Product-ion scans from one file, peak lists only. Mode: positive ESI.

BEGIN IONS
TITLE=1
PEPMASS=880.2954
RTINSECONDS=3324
612.1610 999
613.1697 926
568.1686 528
524.1819 357
880.2991 205
569.1740 109
525.1797 68
76.0387 64
785.9150 57
330.0845 51
346.0442 50
225.0621 45
612.4163 44
147.0758 41
550.1571 41
318.0457 40
362.1500 40
757.0087 39
567.1570 39
715.7930 38
570.2733 38
302.0574 37
414.2851 37
611.6565 32
225.1343 30
738.6081 29
212.1258 28
161.1364 27
END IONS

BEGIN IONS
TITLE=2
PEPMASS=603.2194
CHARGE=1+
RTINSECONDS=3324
335.0833 999
291.1171 253
300.1407 152
299.1392 133
336.0814 90
398.9865 70
251.1305 67
301.1482 63
303.1296 59
428.3355 57
566.1885 57
353.0943 56
304.1328 54
248.0652 54
335.1721 50
81.0704 48
151.0713 46
586.1942 44
541.2103 41
550.1886 37
138.0213 34
585.2413 34
269.1401 31
164.1490 30
261.0523 29
264.0903 28
567.3222 28
543.2860 28
END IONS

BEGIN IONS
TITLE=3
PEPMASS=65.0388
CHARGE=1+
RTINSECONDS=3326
46.9877 999
65.0383 600
47.0087 79
END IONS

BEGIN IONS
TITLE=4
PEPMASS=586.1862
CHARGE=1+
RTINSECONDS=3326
498.2063 999
357.2769 741
568.1677 357
274.0647 354
43.0187 321
542.1749 196
358.2775 167
524.1844 145
170.0733 143
287.1372 143
323.0524 142
256.0505 138
462.1847 133
202.0147 125
543.1940 124
209.1177 123
552.2079 121
499.2017 118
313.0984 116
513.2791 115
283.1089 114
97.0299 112
368.1182 111
262.0897 109
436.2046 107
513.2436 104
123.0774 98
525.1729 97
END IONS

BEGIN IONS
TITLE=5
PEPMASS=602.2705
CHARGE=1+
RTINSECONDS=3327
300.1414 999
299.1374 839
304.1367 328
303.1332 318
301.1469 153
301.1174 128
335.0839 117
302.1556 93
302.1185 92
286.1242 55
285.1204 37
305.1392 35
256.1144 32
291.1214 30
409.2549 28
59.0496 27
396.0854 26
299.0912 25
113.0249 21
478.2239 21
504.2577 20
END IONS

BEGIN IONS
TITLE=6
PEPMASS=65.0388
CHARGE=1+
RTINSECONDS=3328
64.9688 999
64.9542 600
END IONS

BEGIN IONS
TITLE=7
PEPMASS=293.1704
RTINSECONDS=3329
55.0538 999
81.0695 920
79.0535 879
103.0539 868
293.1729 785
55.0180 739
43.0552 733
95.0495 667
113.0601 659
121.0623 651
85.0288 613
202.1361 610
175.1454 568
109.1006 546
133.0951 532
131.0831 524
275.1919 511
83.0469 498
155.1044 479
149.0586 468
125.0938 444
135.1152 435
247.2063 407
215.1400 406
276.1009 404
71.0476 403
215.0481 402
179.1402 391
END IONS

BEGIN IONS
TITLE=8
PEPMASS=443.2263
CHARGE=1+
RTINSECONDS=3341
267.1913 999
268.1943 134
74.0974 96
155.0846 96
247.0753 83
99.0418 72
270.1888 69
212.0464 69
95.0836 63
115.0739 63
199.0183 60
120.0778 58
111.0774 55
338.2453 53
137.1315 51
204.1744 50
163.1134 50
436.2771 49
365.0078 47
161.0920 47
254.2032 47
397.2346 47
87.0784 46
388.1584 45
56.0484 44
285.1866 43
217.1954 43
260.0876 42
END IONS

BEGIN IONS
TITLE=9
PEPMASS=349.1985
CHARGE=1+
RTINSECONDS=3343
349.1975 999
283.1038 284
43.0183 254
212.1389 248
297.1469 236
199.1059 233
181.0770 205
331.2218 194
295.1114 170
162.1341 168
289.0578 159
273.1770 151
225.0775 141
317.1136 138
147.1139 138
239.1438 136
161.0931 135
331.1659 134
192.0627 127
157.0502 125
84.0123 124
272.0082 122
55.0555 120
280.1835 116
201.0846 116
215.0309 112
111.0438 104
135.1154 101
END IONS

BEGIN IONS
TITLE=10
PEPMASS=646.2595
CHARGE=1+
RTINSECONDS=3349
582.2401 999
495.2266 490
614.2686 334
463.2039 305
305.1484 246
295.1051 169
296.1117 165
494.2267 155
583.2443 131
600.2507 115
297.1194 78
581.2431 77
273.1164 74
470.2714 66
538.2521 65
333.1062 63
324.0839 48
252.1209 47
301.1559 47
462.2057 46
287.1376 42
315.0952 32
506.9465 32
615.2574 32
522.2050 29
608.2085 29
627.1970 29
511.1883 28
END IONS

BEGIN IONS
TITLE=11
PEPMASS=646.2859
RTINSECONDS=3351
582.2414 999
495.2267 390
614.2670 307
295.1082 253
296.1075 198
463.2018 173
600.2521 127
494.2268 116
583.2474 100
493.2162 65
581.2396 51
462.2028 45
538.2555 38
297.1186 36
305.1468 35
298.1235 33
403.1797 31
315.1294 29
629.2106 29
301.1526 28
226.0863 25
348.0993 24
529.2084 24
140.0780 24
615.2700 24
173.1302 23
470.2822 23
601.2509 23
END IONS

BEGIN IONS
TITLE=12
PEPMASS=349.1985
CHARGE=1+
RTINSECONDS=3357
349.1972 999
193.0852 298
287.1280 285
209.1005 238
109.0993 227
177.1573 226
253.1936 214
69.0701 208
46.0654 204
179.0645 200
291.1575 189
246.0701 188
121.0630 174
243.1099 168
256.2118 164
299.1378 160
257.1847 159
188.1509 157
85.0631 150
57.0701 149
281.1817 138
305.2076 138
255.1075 134
313.0636 133
95.0863 129
257.1197 127
85.0820 123
285.1158 123
END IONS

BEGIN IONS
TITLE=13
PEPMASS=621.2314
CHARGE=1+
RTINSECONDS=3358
621.2280 999
335.1017 160
323.1046 138
583.2517 103
605.2389 60
578.2215 54
207.0981 52
299.1325 49
523.5760 49
322.0911 45
301.1578 45
300.0551 44
324.1051 40
427.1893 39
427.1649 38
584.2532 34
279.1096 34
603.2097 32
581.2170 31
484.1662 29
487.2117 29
577.2394 28
586.2379 28
317.1465 27
289.0438 25
300.1397 24
263.0796 23
614.2677 22
END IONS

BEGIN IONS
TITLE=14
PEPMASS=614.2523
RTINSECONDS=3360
582.2434 999
295.1057 653
297.1180 408
583.2523 394
299.1381 379
327.1349 330
329.1065 303
596.2198 295
581.2461 273
438.2210 237
524.2027 230
597.2402 214
470.6571 211
605.2357 211
328.1385 203
537.2110 189
372.1662 188
541.2419 182
420.1526 176
420.1764 175
284.1119 175
537.2419 165
554.2421 159
579.2111 155
403.2594 153
270.1118 152
538.2459 146
488.9421 143
END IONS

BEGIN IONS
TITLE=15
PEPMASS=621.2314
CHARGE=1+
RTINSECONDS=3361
621.2307 999
409.1802 485
427.1931 289
428.1935 205
605.2265 147
428.2527 134
604.2877 124
578.2277 110
333.1936 89
264.0796 88
606.2336 80
444.2616 74
322.0887 72
277.2482 67
321.1150 65
443.2051 62
291.1234 61
549.2001 55
427.3609 52
498.2852 49
298.1245 47
547.3353 45
483.1763 44
469.1536 43
432.1651 41
590.2031 39
579.2096 39
583.2465 38
END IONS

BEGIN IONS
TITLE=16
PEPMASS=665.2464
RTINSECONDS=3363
529.2047 999
315.1312 936
315.0966 889
333.1049 860
587.2114 442
530.2070 298
511.1941 265
528.2000 260
291.0956 236
489.1718 179
569.2029 158
512.1950 154
100.1114 153
471.2661 151
467.2103 138
583.2425 135
629.2164 130
237.1018 130
230.1018 125
443.1438 122
113.9615 121
471.3105 118
624.1326 113
343.1042 107
632.2413 104
366.1378 101
271.1063 97
605.2171 97
END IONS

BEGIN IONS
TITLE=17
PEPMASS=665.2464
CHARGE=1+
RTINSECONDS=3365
315.1299 999
315.0977 856
529.2076 684
333.1064 672
511.1947 521
188.0686 348
587.2097 281
528.1970 223
629.2236 206
316.1006 190
583.8251 156
665.2438 146
551.1879 141
530.2023 140
569.2055 138
536.0831 133
342.1380 131
605.9380 129
400.1196 128
512.1750 119
72.0823 115
255.1093 109
353.1330 105
617.3596 105
588.2060 104
369.1381 102
316.1407 94
142.0850 92
END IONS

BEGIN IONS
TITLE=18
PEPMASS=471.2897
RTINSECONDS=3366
471.2889 999
454.2887 151
295.2220 88
277.1439 17
425.3391 15
98.0202 15
137.0922 15
231.1352 14
407.3272 13
307.2037 12
177.1602 12
392.2745 12
453.2611 11
221.1486 11
223.1655 10
301.1040 9
127.0720 9
314.1622 9
336.2621 8
216.0591 8
119.0823 8
296.2148 8
354.0386 8
100.1108 8
133.0991 8
245.1489 8
203.1816 7
385.1209 7
END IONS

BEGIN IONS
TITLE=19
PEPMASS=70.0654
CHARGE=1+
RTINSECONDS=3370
70.0654 999
41.0405 177
68.0479 120
53.0366 95
44.0492 54
42.0326 43
END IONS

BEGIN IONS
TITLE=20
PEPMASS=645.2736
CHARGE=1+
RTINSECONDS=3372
581.2353 999
613.2262 695
613.2596 335
614.2294 328
494.2263 327
615.2349 256
295.1041 214
462.2011 198
599.2505 146
297.1235 112
614.2818 111
165.1647 104
547.0613 99
397.2987 97
400.1928 94
492.2098 87
299.1359 85
301.1596 84
410.0863 82
519.2267 80
179.1024 78
582.2408 78
329.1083 73
537.2480 70
244.1223 65
433.3286 64
126.9481 62
204.0828 62
END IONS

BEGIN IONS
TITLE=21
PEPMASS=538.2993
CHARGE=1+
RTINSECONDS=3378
362.2655 999
363.2695 230
538.2964 160
83.0488 80
289.1512 76
423.1765 70
467.2371 58
297.1842 54
460.2032 53
344.2270 50
310.2357 48
149.0615 46
171.9954 43
518.1950 41
154.9878 40
298.2741 35
285.2548 35
109.0998 33
118.9568 33
492.0976 33
182.0768 33
475.2782 33
432.2190 30
332.1657 27
286.2595 26
361.1726 26
447.1401 25
474.0237 24
END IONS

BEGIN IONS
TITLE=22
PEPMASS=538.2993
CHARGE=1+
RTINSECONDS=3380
362.2666 999
538.2984 254
283.0543 127
86.0947 110
123.0810 95
306.1326 85
234.9435 84
363.2721 84
285.1859 82
309.2766 81
363.2141 78
178.1074 78
43.0194 66
282.0490 61
119.0866 60
362.2023 58
165.1629 57
167.1029 56
222.0893 55
184.0721 53
255.0999 52
497.3234 49
456.2956 48
218.8808 48
332.1979 47
325.1695 46
129.0664 44
195.9235 44
END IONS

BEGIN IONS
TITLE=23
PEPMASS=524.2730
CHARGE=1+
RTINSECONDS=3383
348.2562 999
347.2549 320
285.1827 282
331.1890 214
330.2438 104
267.1690 67
349.2636 58
329.2449 48
461.2181 34
346.2405 33
303.1916 22
95.0843 22
217.0293 21
END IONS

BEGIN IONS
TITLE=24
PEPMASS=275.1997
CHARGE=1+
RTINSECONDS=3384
131.0858 999
81.0695 939
143.0858 917
133.1018 906
79.0550 874
117.0697 789
119.0860 745
163.1123 733
71.0489 701
166.8697 700
145.1011 691
107.0885 688
95.0869 684
93.0696 644
275.2025 598
149.1295 597
121.1004 594
158.1053 591
67.0548 581
91.0536 579
186.8738 520
105.0722 480
159.1159 465
43.0553 455
70.0652 455
150.1334 447
167.1264 438
191.1019 427
END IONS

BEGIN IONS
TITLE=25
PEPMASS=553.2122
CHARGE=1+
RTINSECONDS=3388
359.1652 999
377.1754 901
302.1312 558
553.2169 351
377.2715 266
378.1755 215
367.2374 202
450.1963 186
344.1724 185
341.1557 178
409.3448 177
360.1768 174
232.8331 168
329.1497 164
535.2415 153
505.2500 153
322.1291 142
343.1664 137
192.0572 132
70.0658 131
231.0323 129
276.1130 128
369.1406 117
384.1683 117
177.9456 117
344.1472 116
273.1068 113
377.2327 112
END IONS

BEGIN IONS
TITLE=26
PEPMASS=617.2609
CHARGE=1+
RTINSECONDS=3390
299.1376 999
617.2559 723
301.1181 214
300.1336 87
599.2486 73
302.1183 66
427.1509 62
303.1327 50
441.2339 49
304.1354 46
297.1169 44
283.1030 42
224.0926 42
581.2338 38
573.2499 37
255.1068 37
107.0854 31
317.1461 31
476.1886 29
326.2257 28
209.0938 27
269.1147 26
440.2390 26
470.1488 26
530.6101 26
491.1866 25
517.0345 25
440.2166 25
END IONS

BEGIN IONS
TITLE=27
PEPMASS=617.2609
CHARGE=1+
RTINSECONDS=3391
299.1373 999
617.2548 793
300.1325 109
301.1203 91
599.2446 86
297.1236 83
285.1236 81
284.1057 52
326.1300 48
423.3582 45
226.1037 44
303.1321 44
143.0804 43
608.7226 41
470.7647 38
442.2488 36
427.1501 36
477.1876 33
465.1718 33
544.2350 31
317.1426 30
283.1052 29
255.1183 28
331.1299 27
567.1385 27
140.0668 26
279.1553 26
299.0909 26
END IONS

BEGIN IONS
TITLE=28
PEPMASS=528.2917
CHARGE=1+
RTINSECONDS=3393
299.2358 999
289.2156 872
271.2046 310
317.2436 163
281.2250 143
207.1347 129
353.1926 107
353.1720 106
271.2367 100
317.2078 95
109.1011 95
335.2542 80
243.2060 74
159.0280 64
58.9608 59
475.2650 59
115.9584 58
255.2128 57
408.1166 55
194.0670 55
83.0859 53
213.1629 52
352.2513 52
317.1663 48
225.1561 48
60.0467 48
111.0829 47
141.0668 43
END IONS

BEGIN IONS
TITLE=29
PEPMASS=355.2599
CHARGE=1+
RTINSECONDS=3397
355.2570 999
119.0865 473
107.0847 369
241.1898 352
185.1328 324
159.1133 299
299.1972 293
121.1004 272
245.1530 269
163.1086 267
181.1193 263
213.1562 255
273.1830 252
151.1095 251
155.0854 250
101.0698 248
101.0582 242
57.0701 235
81.0708 231
131.0853 227
86.0957 226
79.0530 223
147.1163 222
137.0938 218
207.0464 216
255.2081 201
176.0703 198
105.0701 198
END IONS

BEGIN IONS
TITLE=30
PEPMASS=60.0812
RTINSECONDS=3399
44.0504 999
45.0579 486
43.0184 262
60.0814 185
42.0333 140
END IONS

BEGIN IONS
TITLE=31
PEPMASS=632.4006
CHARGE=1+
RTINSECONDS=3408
632.3977 999
456.3648 676
614.2314 261
615.2376 137
457.3713 124
379.2775 98
438.3526 66
589.9010 65
299.1374 63
266.1324 63
315.1324 61
552.3280 56
447.1738 48
300.1335 48
556.1801 48
386.2682 45
241.0486 43
461.1524 42
628.5688 39
559.2200 39
299.0988 38
513.2119 35
258.0980 35
591.7087 35
305.0385 33
123.0769 32
585.2200 31
475.1687 30
END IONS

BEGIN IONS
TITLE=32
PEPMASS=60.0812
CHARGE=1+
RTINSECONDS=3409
44.0504 999
45.0577 479
60.0808 228
43.0179 177
43.0294 67
END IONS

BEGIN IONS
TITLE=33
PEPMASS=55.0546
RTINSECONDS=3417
54.9374 999
53.9392 698
53.9618 18
END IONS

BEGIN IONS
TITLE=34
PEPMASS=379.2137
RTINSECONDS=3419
379.2102 999
247.1338 130
85.0648 122
191.1421 111
249.1791 104
69.0685 100
344.2312 99
293.1353 99
277.1385 87
141.9567 85
110.1039 85
79.0526 83
153.0882 74
161.9154 72
338.1071 72
140.0802 72
277.8114 71
361.2346 69
191.1089 68
203.0528 63
202.1266 63
115.9572 58
121.0944 57
119.0889 57
315.2299 55
136.0504 53
299.1650 52
263.1257 52
END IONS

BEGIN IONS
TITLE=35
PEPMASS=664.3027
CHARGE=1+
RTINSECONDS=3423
664.2993 999
488.2659 861
489.2657 171
646.2789 124
529.2011 118
581.6230 112
504.2346 78
471.7560 75
86.0946 71
433.3120 68
315.1350 62
648.3342 61
587.2074 61
541.2310 60
486.2716 57
141.0206 55
487.7601 55
328.0243 54
609.0298 53
70.0647 53
472.3117 51
576.2810 51
520.0218 51
470.2568 49
618.2939 45
119.0826 40
443.1334 40
465.2193 40
END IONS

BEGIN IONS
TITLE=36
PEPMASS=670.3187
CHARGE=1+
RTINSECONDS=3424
670.3168 999
476.2715 120
494.2795 105
279.1020 60
514.2546 59
582.6505 57
106.9871 53
249.1051 49
145.0970 46
615.2849 39
614.2892 36
543.0389 32
323.1736 31
473.3015 28
192.1093 27
619.0527 26
389.1749 25
538.2057 25
148.0641 24
548.1985 24
625.1819 23
541.0644 22
550.8755 21
348.1518 21
459.2976 20
116.9883 20
373.1364 19
472.1226 19
END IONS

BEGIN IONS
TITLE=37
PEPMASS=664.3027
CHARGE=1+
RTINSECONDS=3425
664.3010 999
488.2682 566
584.8202 138
315.1328 121
315.0970 110
646.2828 103
509.2405 73
333.1018 70
138.1331 68
474.1412 66
349.2908 58
489.2744 57
605.1678 55
588.2155 55
271.1089 50
456.1798 50
444.2752 48
613.4897 47
530.2793 45
269.1255 45
379.1266 42
633.2509 41
605.3107 40
633.0232 40
470.2993 34
426.2637 34
648.3275 32
556.2663 31
END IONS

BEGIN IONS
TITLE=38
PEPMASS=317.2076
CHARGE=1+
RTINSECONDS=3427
197.0930 999
129.0701 950
81.0686 830
179.0678 785
57.0712 754
171.1122 717
257.1260 713
67.0554 630
187.1463 612
183.1183 606
169.0979 593
227.1785 586
203.1373 551
107.0472 548
271.1985 542
55.0183 539
257.1841 527
127.1100 526
185.1275 526
97.0643 512
111.0425 505
149.0960 483
174.9004 473
86.0961 471
71.0471 456
239.1433 449
317.2065 446
263.1396 437
END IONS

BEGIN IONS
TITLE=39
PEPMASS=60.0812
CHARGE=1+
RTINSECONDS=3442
44.0505 999
45.0577 336
43.0188 143
60.0812 102
42.0343 76
END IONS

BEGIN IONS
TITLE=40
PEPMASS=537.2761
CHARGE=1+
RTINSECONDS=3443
343.2248 999
361.2332 863
361.2631 634
359.2572 484
299.2330 423
360.2544 258
481.7420 213
519.2459 202
184.0719 195
185.0762 189
93.0680 188
217.0332 182
505.1815 172
351.2098 134
148.0644 130
470.2957 128
362.2370 125
228.9857 110
362.8452 109
208.9016 102
523.2275 101
71.0474 96
417.1271 96
466.2906 95
211.1190 91
265.2144 91
300.2364 91
502.2625 90
END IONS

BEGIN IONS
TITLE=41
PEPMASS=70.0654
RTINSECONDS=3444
70.0653 999
55.0417 261
43.0425 92
55.0632 19
43.0540 19
55.0748 10
END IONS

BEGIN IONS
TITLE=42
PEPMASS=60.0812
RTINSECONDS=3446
44.0501 999
45.0573 231
43.0186 216
60.0809 40
END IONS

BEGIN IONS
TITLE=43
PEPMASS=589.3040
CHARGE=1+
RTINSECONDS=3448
413.2640 999
589.2989 546
414.2677 176
199.0204 108
173.0190 88
340.1361 69
337.2077 66
382.1839 59
538.7854 56
123.0403 55
263.1233 53
180.1002 50
331.1029 42
255.0581 42
530.0657 40
149.1294 40
543.1721 39
450.2627 37
108.0448 36
368.2276 36
412.2425 35
396.2740 34
292.1965 33
168.1339 32
307.2401 30
319.1176 29
525.7679 29
119.9292 27
END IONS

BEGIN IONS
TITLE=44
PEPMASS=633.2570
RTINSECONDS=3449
299.1371 999
429.1627 197
300.1447 111
315.0969 84
205.0955 61
289.1071 59
457.3639 59
590.0970 59
71.0680 47
301.1547 47
485.3507 38
515.2225 37
317.1147 36
121.0467 34
430.1684 34
625.8627 32
382.0756 31
458.3264 27
327.1699 25
298.6952 24
328.1346 23
564.9958 22
574.2272 22
600.2491 21
439.2386 21
588.1681 21
597.2266 21
573.2249 20
END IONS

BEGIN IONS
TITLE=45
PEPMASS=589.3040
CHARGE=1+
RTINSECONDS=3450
413.2625 999
589.2996 652
414.2706 316
139.0745 141
203.1407 122
123.0779 112
286.0689 106
514.1709 100
359.2816 92
506.6914 91
525.7216 90
249.1805 89
458.1136 88
382.2833 87
355.0469 83
464.2139 79
486.2251 77
352.2253 75
378.2605 75
513.9999 74
295.1225 71
177.0712 67
415.2831 63
480.9544 63
310.1975 57
539.2007 55
135.0758 51
276.1612 40
END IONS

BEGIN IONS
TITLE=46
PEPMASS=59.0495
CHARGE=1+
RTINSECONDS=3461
43.0184 999
42.0334 694
43.0401 603
44.0261 418
59.0484 392
41.0388 171
END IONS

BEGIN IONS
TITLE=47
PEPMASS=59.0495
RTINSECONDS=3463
43.0190 999
42.0336 314
43.0406 289
END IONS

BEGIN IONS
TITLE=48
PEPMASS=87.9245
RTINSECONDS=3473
46.0660 999
43.0552 796
55.9567 465
55.9352 435
42.0345 415
58.0657 294
59.9303 260
60.0814 182
42.9577 150
69.9372 121
41.0399 101
45.0341 78
70.9393 55
60.0457 49
42.9714 20
END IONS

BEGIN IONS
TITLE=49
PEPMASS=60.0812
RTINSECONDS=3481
44.0506 999
45.0580 439
43.0179 209
60.0803 86
45.0221 80
44.0128 33
END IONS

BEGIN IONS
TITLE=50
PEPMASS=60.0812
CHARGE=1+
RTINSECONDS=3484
44.0498 999
45.0579 471
60.0808 93
42.0336 91
43.0177 38
END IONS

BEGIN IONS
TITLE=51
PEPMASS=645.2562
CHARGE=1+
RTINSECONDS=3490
416.3055 999
645.2548 869
415.2996 536
414.2959 528
613.2317 502
434.3130 420
433.3106 310
432.3076 252
545.2337 193
295.1028 187
581.2276 172
493.2219 154
488.2635 151
614.2266 147
628.2482 140
469.3634 133
297.1223 125
595.2181 119
285.1196 118
99.9863 108
462.2022 108
335.0515 100
557.5786 100
527.2093 98
494.2326 98
104.1065 97
469.2754 93
325.1187 91
END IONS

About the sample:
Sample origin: Homo sapiens
Mass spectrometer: 6545 Q-TOF LC/MS
Dataset: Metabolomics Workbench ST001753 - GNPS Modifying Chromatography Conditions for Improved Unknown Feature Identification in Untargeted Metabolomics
